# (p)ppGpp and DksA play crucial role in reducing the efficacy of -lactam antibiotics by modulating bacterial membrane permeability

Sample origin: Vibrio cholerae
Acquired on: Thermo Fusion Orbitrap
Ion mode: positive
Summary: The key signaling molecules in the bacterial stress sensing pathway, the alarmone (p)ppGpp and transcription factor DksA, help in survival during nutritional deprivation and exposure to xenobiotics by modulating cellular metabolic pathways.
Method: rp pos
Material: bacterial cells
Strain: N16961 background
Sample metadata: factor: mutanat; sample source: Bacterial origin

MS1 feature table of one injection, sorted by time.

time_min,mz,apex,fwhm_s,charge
1.43,680.110,2.0e4,19,1
1.43,220.082,1.7e4,12,-
1.43,303.166,8.4e3,11,-
1.43,255.196,5.2e3,28,-
1.43,207.080,4.2e3,7,-
1.43,158.045,3.9e3,9,-
1.46,171.026,3.6e4,9,-
1.46,131.034,1.9e4,11,-
1.46,304.114,1.0e4,16,-
1.46,147.014,6.3e3,89,-
1.46,211.133,5.0e3,37,-
1.46,93.013,4.5e3,30,-
1.49,130.965,1.8e4,7,-
1.49,198.037,1.1e4,18,-
1.49,171.102,7.5e3,64,-
1.49,241.180,6.5e3,34,-
1.49,193.122,5.8e3,14,-
1.49,362.119,5.3e3,14,-
1.49,139.039,4.5e3,14,-
1.49,194.162,4.1e3,18,-
1.52,331.284,9.2e3,204,-
1.52,83.049,5.7e3,48,-
1.52,373.081,5.6e3,23,-
1.52,184.058,5.3e3,21,-
1.52,112.051,4.8e3,18,-
1.52,136.105,4.0e3,18,-
1.55,221.084,8.3e3,138,-
1.55,207.211,4.0e3,14,-
1.55,140.033,4.0e3,18,-
1.58,210.061,2.1e4,11,-
1.58,111.023,1.9e4,183,-
1.58,205.071,1.9e4,11,-
1.58,136.953,1.3e4,25,-
1.58,240.108,1.1e4,9,-
1.58,93.070,1.1e4,101,-
1.58,183.102,1.0e4,74,-
1.58,179.107,6.1e3,50,-
1.58,248.967,5.9e3,12,-
1.58,187.169,5.8e3,152,-
1.58,100.112,5.8e3,57,-
